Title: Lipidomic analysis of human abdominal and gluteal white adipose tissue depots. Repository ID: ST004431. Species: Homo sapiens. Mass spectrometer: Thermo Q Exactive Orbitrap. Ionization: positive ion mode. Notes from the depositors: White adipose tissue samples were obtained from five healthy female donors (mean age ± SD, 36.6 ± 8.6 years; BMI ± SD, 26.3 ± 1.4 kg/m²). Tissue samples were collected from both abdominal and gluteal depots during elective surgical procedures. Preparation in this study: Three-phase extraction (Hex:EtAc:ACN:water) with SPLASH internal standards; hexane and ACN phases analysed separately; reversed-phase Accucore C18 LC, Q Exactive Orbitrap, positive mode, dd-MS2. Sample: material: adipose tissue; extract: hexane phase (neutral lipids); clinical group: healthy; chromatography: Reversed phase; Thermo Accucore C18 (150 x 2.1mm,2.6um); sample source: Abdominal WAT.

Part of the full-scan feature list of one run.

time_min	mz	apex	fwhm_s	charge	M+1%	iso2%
0.32	252.1170	3.1e4	27	-	-	-
0.32	295.1907	3.1e4	13	-	-	-
0.32	825.7742	2.8e4	21	-	-	-
0.41	552.3951	3.4e4	32	-	-	-
0.45	456.1417	3.1e4	19	-	-	-
0.45	388.3065	3.0e4	21	-	-	-
0.50	499.0799	3.6e4	16	-	-	-
0.50	314.2776	3.4e4	13	-	-	-
0.50	371.3163	3.1e4	21	-	-	-
0.50	253.1440	3.1e4	21	-	-	-
0.50	302.1452	3.0e4	16	-	-	-
0.54	518.3705	3.5e4	29	-	-	-
0.59	267.1597	3.7e4	19	-	-	-
0.59	378.8402	3.0e4	11	-	-	-
0.76	476.3077	1.4e6	8	-	-	-
0.76	316.2125	7.7e5	11	-	-	-
0.76	430.9148	4.8e5	11	-	-	-
0.76	564.3604	4.6e5	11	-	-	-
0.76	362.9270	3.6e5	11	-	-	-
0.76	608.3867	2.4e5	11	-	-	-
0.76	652.4134	2.4e5	11	-	-	-
0.76	379.9173	1.3e5	13	-	-	-
0.81	327.2019	1.6e6	13	-	-	-
0.81	261.1123	1.5e6	16	-	-	-
0.81	284.2074	1.3e6	8	-	-	-
0.81	273.1372	1.1e6	8	-	-	-
0.81	520.3341	7.2e5	8	-	-	-
0.81	326.1983	3.5e5	11	-	-	-
0.81	284.1877	1.9e5	8	-	-	-
0.81	492.8854	1.5e5	16	-	-	-
0.81	330.2279	1.2e5	24	-	-	-
0.85	402.2708	1.4e6	11	-	-	-
0.85	342.2131	1.3e6	11	-	-	-
0.85	270.1918	1.3e6	11	-	-	-
0.85	298.1867	1.1e6	11	-	-	-
0.85	386.2394	8.2e5	11	-	-	-
0.85	312.2024	7.9e5	8	-	-	-
0.85	328.2337	5.5e5	11	-	-	-
0.85	341.2294	4.9e5	11	-	-	-
0.85	430.2659	3.9e5	11	-	-	-
0.85	400.2552	3.0e5	16	-	-	-
0.85	298.2233	2.6e5	8	-	-	-
0.85	372.2600	2.4e5	11	-	-	-
0.90	268.2125	9.5e5	11	-	-	-
0.90	252.2176	8.4e5	8	-	-	-
0.90	255.1577	5.5e5	13	-	-	-
0.90	273.1678	4.9e5	16	-	-	-
0.90	299.1108	4.4e5	11	-	-	-
0.90	309.2279	3.8e5	11	-	-	-
0.90	295.2124	3.1e5	11	-	-	-
0.90	293.1966	1.9e5	13	-	-	-
0.90	306.2431	8.4e4	250	-	-	-
0.90	279.1808	7.8e4	83	-	-	-
0.90	271.1544	6.3e4	77	-	-	-
0.94	368.2648	1.2e5	14	-	-	-
0.94	310.2231	8.2e4	19	-	-	-
0.94	257.1751	6.2e4	104	-	-	-
0.94	272.2226	5.9e4	77	-	-	-
0.99	262.2382	1.7e6	11	-	-	-
0.99	262.1291	1.0e6	11	-	-	-
0.99	299.1845	2.4e5	16	-	-	-
0.99	451.2313	2.3e5	13	-	-	-
0.99	279.0939	1.1e5	16	-	-	-
0.99	342.3008	1.0e5	32	-	-	-
0.99	904.6219	8.5e4	13	-	-	-
0.99	316.2489	6.3e4	61	-	-	-
0.99	313.2012	5.6e4	45	-	-	-
0.99	920.8262	4.3e4	112	-	-	-
1.03	300.2903	1.6e6	13	1	21	-
1.03	728.5172	1.6e6	14	1	38	9
1.03	304.3005	1.0e6	11	1	19	-
1.03	772.5435	8.9e5	14	-	-	-
1.03	376.3066	7.7e5	11	1	24	-
1.03	357.1477	7.2e5	11	-	-	-
1.03	414.2859	6.2e5	8	-	-	-
1.03	371.1634	6.0e5	13	1	17	-
1.03	343.2960	5.5e5	8	-	-	-
1.03	318.2816	4.8e5	8	1	33	-
1.03	311.1859	4.0e5	11	-	-	-
1.03	371.3276	3.9e5	8	-	-	-
1.03	468.3909	3.8e5	16	1	23	-
1.03	460.2707	3.8e5	8	-	-	-
1.03	415.2124	3.4e5	8	-	-	-
1.03	341.1966	3.3e5	8	-	-	-
1.03	327.0087	2.9e5	11	-	-	-
1.03	318.3009	2.8e5	8	-	-	-
1.03	474.3075	2.8e5	11	-	-	-
1.03	267.1233	2.6e5	11	-	-	-
1.03	356.2438	2.6e5	11	-	-	-
1.03	265.1805	2.5e5	16	-	-	-
1.03	424.3643	2.5e5	19	-	-	-
1.03	385.1789	2.4e5	11	-	-	-
1.03	460.2943	2.4e5	11	-	-	-
1.03	817.5732	2.3e5	16	-	-	-
1.03	285.1338	2.3e5	11	-	-	-
1.03	343.1317	2.2e5	8	-	-	-
1.03	432.2391	2.1e5	8	-	-	-
1.03	271.1891	2.1e5	16	-	-	-
1.03	288.2539	2.0e5	13	-	-	-
1.03	682.3649	2.0e5	11	-	-	-
